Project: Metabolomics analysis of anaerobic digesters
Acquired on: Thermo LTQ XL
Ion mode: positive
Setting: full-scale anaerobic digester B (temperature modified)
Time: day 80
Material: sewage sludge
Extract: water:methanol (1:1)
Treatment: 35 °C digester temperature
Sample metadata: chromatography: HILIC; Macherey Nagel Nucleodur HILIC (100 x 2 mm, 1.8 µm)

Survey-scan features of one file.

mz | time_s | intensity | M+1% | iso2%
274.279 | 377 | 3.4e4 | - | -
165.109 | 377 | 2.8e4 | - | -
114.091 | 377 | 1.4e4 | - | -
274.261 | 377 | 1.1e4 | - | -
114.893 | 377 | 8.0e3 | - | -
205.874 | 377 | 7.8e3 | - | -
274.267 | 378 | 3.7e4 | - | -
64.014 | 378 | 8.6e3 | - | -
146.093 | 378 | 8.3e3 | - | -
391.224 | 378 | 8.3e3 | - | -
452.394 | 378 | 8.0e3 | - | -
96.922 | 379 | 1.8e4 | - | -
288.117 | 379 | 1.0e4 | - | -
432.280 | 380 | 7.4e4 | 16 | -
111.066 | 380 | 2.8e4 | - | -
138.091 | 380 | 9.0e3 | - | -
192.141 | 380 | 8.2e3 | - | -
459.353 | 380 | 7.3e3 | - | -
136.940 | 381 | 8.3e3 | - | -
170.128 | 381 | 7.4e3 | - | -
408.331 | 381 | 1.1e4 | - | -
120.966 | 382 | 1.9e4 | - | -
468.388 | 382 | 7.3e3 | - | -
397.293 | 382 | 7.3e3 | - | -
274.259 | 383 | 9.2e3 | - | -
228.098 | 384 | 2.9e5 | - | -
274.265 | 384 | 1.9e4 | - | -
378.321 | 384 | 8.8e3 | - | -
274.290 | 384 | 8.0e3 | - | -
339.141 | 385 | 3.0e4 | - | -
266.053 | 385 | 2.2e4 | - | -
276.280 | 385 | 2.2e4 | - | -
364.305 | 385 | 1.9e4 | - | -
413.286 | 385 | 1.1e4 | - | -
274.287 | 385 | 1.1e4 | - | -
286.106 | 385 | 7.4e3 | - | -
104.992 | 386 | 3.8e4 | - | -
120.966 | 386 | 2.3e4 | - | -
111.066 | 386 | 2.0e4 | - | -
112.895 | 386 | 1.7e4 | - | -
453.209 | 386 | 1.6e4 | - | -
124.087 | 386 | 7.7e3 | - | -
83.060 | 387 | 1.4e4 | - | -
88.075 | 388 | 1.5e5 | - | -
112.896 | 388 | 1.1e4 | - | -
286.150 | 390 | 2.3e4 | - | -
176.139 | 390 | 9.8e3 | - | -
300.201 | 390 | 7.5e3 | - | -
114.091 | 391 | 1.3e4 | - | -
455.188 | 391 | 1.3e5 | 14 | -
101.071 | 391 | 9.5e4 | - | -
276.280 | 391 | 2.9e4 | - | -
430.264 | 391 | 1.9e4 | - | -
448.275 | 391 | 1.8e4 | - | -
469.204 | 391 | 1.2e4 | - | -
369.260 | 391 | 1.0e4 | - | -
405.332 | 391 | 7.6e3 | - | -
385.235 | 392 | 1.0e4 | - | -
290.086 | 392 | 8.1e3 | - | -
152.056 | 393 | 2.1e5 | - | -
254.175 | 393 | 6.1e4 | - | -
274.238 | 393 | 1.0e4 | - | -
451.194 | 393 | 8.3e3 | - | -
471.182 | 394 | 1.5e4 | - | -
319.303 | 394 | 1.4e4 | - | -
96.921 | 396 | 1.2e4 | - | -
453.312 | 396 | 9.1e3 | - | -
153.059 | 396 | 8.6e3 | - | -
453.322 | 397 | 1.6e4 | 47 | -
435.327 | 397 | 1.2e4 | - | -
325.073 | 397 | 1.2e4 | - | -
475.291 | 397 | 1.0e4 | - | -
255.178 | 397 | 9.3e3 | - | -
511.395 | 398 | 2.0e5 | - | -
475.298 | 398 | 1.8e4 | - | -
454.336 | 398 | 1.4e4 | - | -
478.334 | 398 | 9.9e3 | - | -
507.368 | 398 | 9.3e3 | - | -
413.287 | 398 | 9.0e3 | - | -
60.044 | 399 | 2.9e5 | - | -
475.337 | 399 | 7.0e4 | - | -
475.347 | 399 | 2.1e4 | - | -
190.012 | 399 | 1.8e4 | - | -
498.400 | 399 | 1.8e4 | - | -
475.359 | 399 | 1.2e4 | - | -
82.052 | 399 | 7.9e3 | - | -
497.234 | 400 | 2.7e4 | - | -
474.292 | 400 | 1.3e4 | - | -
512.398 | 400 | 5.0e4 | - | -
453.356 | 400 | 2.3e4 | - | -
459.350 | 400 | 1.7e4 | - | -
282.048 | 400 | 1.1e4 | - | -
456.354 | 400 | 8.5e3 | - | -
476.306 | 401 | 7.3e4 | 22 | -
453.328 | 401 | 2.5e4 | - | -
326.378 | 401 | 1.9e4 | - | -
470.369 | 401 | 8.4e3 | - | -
475.310 | 402 | 3.8e4 | - | -
306.059 | 402 | 3.2e4 | - | -
83.060 | 402 | 1.7e4 | - | -
362.326 | 402 | 1.0e4 | - | -
287.116 | 403 | 5.3e4 | 18 | -
360.223 | 403 | 3.8e4 | - | -
343.215 | 403 | 8.4e3 | - | -
114.091 | 404 | 1.5e4 | - | -
302.269 | 404 | 1.0e4 | - | -
513.402 | 404 | 1.0e4 | - | -
79.989 | 405 | 2.3e5 | - | -
363.141 | 405 | 2.1e4 | - | -
81.044 | 405 | 8.1e3 | - | -
406.202 | 406 | 2.1e5 | 19 | 5
165.109 | 406 | 3.5e4 | - | -
474.290 | 406 | 2.5e4 | - | -
270.315 | 406 | 2.2e4 | - | -
381.152 | 406 | 2.2e4 | - | -
495.219 | 406 | 1.5e4 | - | -
493.306 | 406 | 1.4e4 | - | -
286.310 | 406 | 1.3e4 | - | -
164.106 | 406 | 1.2e4 | - | -
145.097 | 406 | 8.5e3 | - | -
342.212 | 407 | 5.3e4 | - | -
74.096 | 407 | 5.0e4 | - | -
244.092 | 407 | 4.8e4 | - | -
356.388 | 407 | 1.0e4 | - | -
540.391 | 407 | 9.1e3 | - | -
481.261 | 407 | 8.5e3 | - | -
435.250 | 407 | 8.3e3 | - | -
223.074 | 408 | 1.1e4 | - | -
111.066 | 409 | 2.3e4 | - | -
521.335 | 409 | 1.6e4 | - | -
365.178 | 409 | 1.7e4 | - | -
290.275 | 409 | 1.5e4 | - | -
325.072 | 409 | 1.1e4 | - | -
326.067 | 409 | 8.4e3 | - | -
304.299 | 410 | 1.1e5 | 20 | -
300.289 | 411 | 1.5e5 | 20 | -
358.342 | 411 | 3.8e4 | 25 | -
274.266 | 412 | 1.4e5 | - | -
274.238 | 412 | 2.3e4 | - | -
274.241 | 412 | 1.8e4 | - | -
286.273 | 413 | 3.7e4 | - | -
274.291 | 413 | 3.3e4 | - | -
274.251 | 414 | 2.9e4 | - | -
274.302 | 414 | 2.3e4 | - | -
701.509 | 414 | 1.8e4 | - | -
274.305 | 414 | 1.4e4 | - | -
730.531 | 414 | 1.3e4 | - | -
274.312 | 414 | 1.2e4 | - | -
273.223 | 414 | 7.4e3 | - | -
112.050 | 415 | 1.5e4 | - | -
262.237 | 415 | 1.2e4 | - | -
513.230 | 415 | 1.1e4 | - | -
644.471 | 415 | 1.1e4 | - | -
112.625 | 415 | 8.2e3 | - | -
274.280 | 416 | 1.9e5 | 12 | 89
274.267 | 416 | 1.8e5 | 28 | -
274.281 | 416 | 1.5e5 | 16 | 105
274.263 | 416 | 8.4e4 | - | -
274.287 | 416 | 5.8e4 | - | -
614.446 | 416 | 5.7e4 | 25 | -
585.425 | 416 | 4.8e4 | 75 | -
272.258 | 416 | 4.3e4 | 22 | 103
275.283 | 416 | 3.7e4 | - | -
274.294 | 416 | 3.7e4 | - | -
672.489 | 416 | 2.2e4 | 85 | -
520.331 | 417 | 6.4e4 | - | -
243.287 | 417 | 3.7e4 | - | -
643.468 | 417 | 3.2e4 | 73 | -
268.097 | 417 | 2.2e4 | - | -
81.987 | 417 | 1.8e4 | - | -
286.118 | 417 | 1.8e4 | - | -
112.888 | 417 | 1.7e4 | - | -
199.180 | 417 | 9.5e3 | - | -
391.353 | 417 | 8.9e3 | - | -
258.242 | 418 | 2.3e5 | 16 | -
287.116 | 418 | 6.7e4 | - | -
556.404 | 418 | 6.3e4 | 64 | -
527.383 | 418 | 6.0e4 | 45 | -
614.948 | 418 | 2.8e4 | 51 | -
316.296 | 418 | 2.1e4 | - | -
595.890 | 418 | 1.1e4 | - | -
256.257 | 418 | 1.1e4 | - | -
212.118 | 418 | 9.2e3 | - | -
194.684 | 418 | 7.4e3 | - | -
274.257 | 419 | 3.8e4 | - | -
274.252 | 419 | 3.3e4 | - | -
274.208 | 419 | 2.4e4 | - | -
274.339 | 419 | 2.4e4 | - | -
66.149 | 419 | 1.0e4 | - | -
357.354 | 419 | 7.6e3 | - | -
242.284 | 420 | 2.2e5 | - | -
274.268 | 420 | 1.4e5 | - | -
274.285 | 420 | 6.8e4 | - | -
274.259 | 420 | 6.7e4 | 18 | -
328.321 | 420 | 3.1e4 | - | -
276.277 | 420 | 2.1e4 | - | -
368.425 | 420 | 1.3e4 | - | -
498.363 | 421 | 4.3e4 | 55 | -
274.298 | 421 | 2.5e4 | - | -
541.261 | 421 | 2.3e4 | - | -
500.840 | 421 | 8.3e3 | - | -
60.044 | 422 | 2.9e5 | - | -
330.336 | 422 | 3.3e4 | - | -
274.209 | 422 | 2.3e4 | - | -
537.849 | 422 | 1.4e4 | - | -
607.438 | 423 | 1.3e4 | - | -
318.279 | 423 | 1.2e4 | - | -
455.348 | 423 | 8.2e3 | - | -
165.109 | 424 | 4.7e4 | - | -
358.367 | 424 | 2.6e4 | - | -
101.071 | 425 | 3.4e5 | - | -
246.242 | 425 | 1.4e5 | 10 | -
284.098 | 425 | 4.9e4 | - | -
176.139 | 425 | 2.0e4 | - | -
164.115 | 425 | 1.0e4 | - | -
578.919 | 425 | 8.2e3 | - | -
59.061 | 425 | 8.2e3 | - | -
536.326 | 426 | 2.0e4 | - | -
322.054 | 426 | 1.3e4 | - | -
520.376 | 426 | 1.1e4 | - | -
526.430 | 426 | 8.9e3 | - | -
287.116 | 426 | 6.8e4 | - | -
518.316 | 426 | 1.9e4 | - | -
549.397 | 426 | 1.4e4 | 51 | -
325.071 | 426 | 1.2e4 | - | -
491.856 | 427 | 1.1e4 | - | -
362.326 | 428 | 4.4e4 | 27 | -
320.294 | 428 | 1.7e4 | 33 | -
111.066 | 428 | 1.5e4 | - | -
165.109 | 429 | 7.0e4 | - | -
370.331 | 429 | 4.3e4 | - | -
356.352 | 429 | 2.2e4 | - | -
747.529 | 429 | 1.3e4 | - | -
688.483 | 429 | 1.2e4 | - | -
399.358 | 429 | 7.6e3 | - | -
244.263 | 430 | 3.5e5 | 14 | -
302.305 | 430 | 6.2e4 | - | -
83.060 | 430 | 1.1e4 | - | -
306.263 | 430 | 1.1e4 | - | -
557.256 | 430 | 1.0e4 | - | -
325.227 | 430 | 1.0e4 | - | -
260.222 | 430 | 9.8e3 | - | -
373.350 | 430 | 9.2e3 | - | -
520.877 | 430 | 8.3e3 | - | -
164.106 | 431 | 1.8e4 | - | -
630.442 | 431 | 1.7e4 | - | -
565.361 | 431 | 1.5e4 | - | -
178.125 | 431 | 9.2e3 | - | -
275.175 | 431 | 8.7e3 | - | -
123.091 | 432 | 1.3e5 | - | -
165.109 | 432 | 6.4e4 | - | -
214.253 | 432 | 2.1e4 | - | -
286.106 | 432 | 1.2e4 | - | -
372.347 | 433 | 4.6e4 | - | -
228.268 | 433 | 3.6e4 | - | -
260.258 | 433 | 2.9e4 | - | -
262.201 | 433 | 1.8e4 | - | -
278.211 | 433 | 1.7e4 | - | -
286.120 | 433 | 1.4e4 | - | -
326.067 | 433 | 1.2e4 | - | -
289.112 | 433 | 7.5e3 | - | -
218.211 | 434 | 8.6e4 | 13 | -
564.357 | 434 | 5.7e4 | - | -
393.247 | 434 | 7.8e3 | - | -
274.267 | 434 | 2.4e4 | - | -
585.287 | 434 | 2.0e4 | - | -
514.358 | 434 | 1.9e4 | - | -
519.312 | 434 | 1.6e4 | - | -
371.335 | 434 | 1.3e4 | - | -
419.276 | 434 | 1.2e4 | - | -
344.167 | 434 | 1.1e4 | - | -
96.921 | 434 | 1.0e4 | - | -
288.253 | 435 | 1.8e5 | 15 | -
346.306 | 435 | 8.9e3 | - | -
286.310 | 435 | 8.7e3 | - | -
200.237 | 436 | 9.6e4 | - | -
572.399 | 436 | 1.8e4 | - | -
562.342 | 436 | 1.4e4 | - | -
588.408 | 436 | 1.2e4 | - | -
455.347 | 436 | 1.2e4 | - | -
398.002 | 436 | 1.1e4 | - | -
127.086 | 436 | 9.1e3 | - | -
186.221 | 437 | 9.0e4 | 12 | -
373.350 | 437 | 8.8e3 | - | -
105.042 | 437 | 8.2e3 | - | -
546.399 | 437 | 7.6e3 | - | -
334.295 | 438 | 1.1e5 | 16 | -
258.279 | 438 | 3.4e4 | - | -
456.316 | 439 | 1.4e4 | - | -
201.240 | 439 | 1.0e4 | - | -
165.109 | 440 | 8.4e4 | - | -
398.274 | 440 | 1.3e4 | - | -
378.321 | 440 | 8.8e3 | - | -
158.153 | 441 | 1.3e4 | - | -
461.271 | 442 | 9.8e3 | - | -
104.992 | 442 | 9.6e3 | - | -
326.068 | 442 | 9.4e3 | - | -
435.250 | 442 | 9.0e3 | - | -
419.203 | 442 | 7.9e3 | - | -
321.151 | 443 | 2.6e4 | - | -
580.352 | 443 | 1.9e4 | - | -
382.028 | 443 | 7.7e3 | - | -
286.274 | 444 | 1.6e5 | 17 | -
403.230 | 444 | 2.9e4 | - | -
247.209 | 444 | 2.4e4 | - | -
268.098 | 444 | 1.8e4 | - | -
359.243 | 444 | 1.7e4 | - | -
163.968 | 444 | 1.3e4 | - | -
59.061 | 444 | 1.3e4 | - | -
361.162 | 444 | 1.1e4 | - | -
326.305 | 444 | 7.7e3 | - | -
325.069 | 444 | 7.7e3 | - | -
608.384 | 445 | 5.0e4 | 28 | -
303.141 | 445 | 1.6e4 | - | -
202.216 | 445 | 1.6e4 | - | -
306.263 | 445 | 1.5e4 | - | -
164.118 | 445 | 1.0e4 | - | -
502.372 | 446 | 1.7e4 | - | -
629.313 | 447 | 2.6e4 | - | -
337.126 | 447 | 1.9e4 | - | -
463.302 | 447 | 1.1e4 | - | -
260.222 | 447 | 1.0e4 | - | -
345.188 | 449 | 4.8e4 | - | -
279.170 | 449 | 3.5e4 | - | -
165.109 | 450 | 9.7e4 | - | -
130.159 | 450 | 2.5e5 | - | -
286.106 | 450 | 1.1e4 | - | -
298.186 | 451 | 6.9e4 | 18 | -
74.096 | 451 | 6.2e4 | - | -
164.106 | 451 | 2.8e4 | - | -
316.196 | 451 | 1.7e4 | - | -
287.116 | 452 | 9.8e4 | - | -
399.358 | 452 | 1.8e4 | - | -
340.233 | 452 | 9.6e3 | - | -
359.240 | 453 | 5.3e4 | - | -
146.093 | 453 | 2.2e4 | - | -
326.067 | 453 | 1.5e4 | - | -
391.284 | 453 | 1.2e4 | - | -
340.259 | 454 | 2.2e5 | 37 | -
364.091 | 454 | 1.2e4 | - | -
325.072 | 455 | 1.7e4 | - | -
320.118 | 455 | 1.4e4 | - | -
204.141 | 455 | 1.0e4 | - | -
359.222 | 456 | 4.3e4 | 68 | -
652.411 | 456 | 4.0e4 | - | -
359.742 | 456 | 1.9e4 | - | -
624.379 | 456 | 1.6e4 | - | -
66.149 | 456 | 1.2e4 | - | -
698.485 | 457 | 4.1e4 | 70 | -
755.431 | 457 | 2.2e4 | 54 | -
780.454 | 457 | 1.1e4 | - | -
319.115 | 457 | 8.1e4 | - | -
673.340 | 457 | 1.7e4 | - | -
360.229 | 457 | 1.4e4 | - | -
372.347 | 457 | 1.1e4 | - | -
475.325 | 457 | 9.1e3 | - | -
737.565 | 458 | 1.4e5 | 43 | 13
753.435 | 458 | 5.5e4 | - | -
268.097 | 458 | 3.0e4 | - | -
287.146 | 458 | 2.2e4 | - | -
653.415 | 458 | 2.0e4 | - | -
389.214 | 458 | 1.5e4 | - | -
361.229 | 459 | 7.1e4 | 52 | -
262.201 | 459 | 2.0e4 | - | -
378.321 | 459 | 1.2e4 | - | -
194.684 | 459 | 9.3e3 | - | -
359.247 | 460 | 1.6e4 | - | -
260.221 | 460 | 1.5e4 | - | -
455.349 | 460 | 1.0e4 | - | -
123.091 | 461 | 2.4e5 | - | -
164.117 | 461 | 9.4e3 | - | -
754.439 | 462 | 2.8e4 | - | -
118.086 | 462 | 2.2e4 | - | -
343.295 | 462 | 1.2e4 | - | -
362.232 | 462 | 7.7e3 | - | -
155.154 | 463 | 2.9e4 | - | -
83.060 | 463 | 9.5e3 | - | -
79.989 | 464 | 3.4e5 | - | -
331.172 | 464 | 2.2e4 | - | -
289.096 | 464 | 1.5e4 | - | -
717.368 | 464 | 1.3e4 | - | -
197.164 | 464 | 1.1e4 | - | -
379.750 | 464 | 8.1e3 | - | -
359.243 | 465 | 2.0e4 | - | -
325.073 | 465 | 1.4e4 | - | -
382.028 | 465 | 1.3e4 | - | -
69.044 | 465 | 8.7e3 | - | -
398.002 | 465 | 1.1e4 | - | -
696.437 | 466 | 2.7e4 | - | -
380.254 | 466 | 1.0e4 | - | -
204.141 | 466 | 1.0e4 | - | -
370.331 | 466 | 9.3e3 | - | -
114.091 | 467 | 2.0e4 | - | -
112.895 | 467 | 1.8e4 | - | -
302.305 | 467 | 1.3e4 | - | -
246.206 | 468 | 1.5e5 | 12 | -
268.097 | 468 | 2.5e4 | - | -
201.026 | 468 | 9.0e3 | - | -
435.250 | 468 | 8.1e3 | - | -
232.190 | 468 | 7.4e3 | - | -
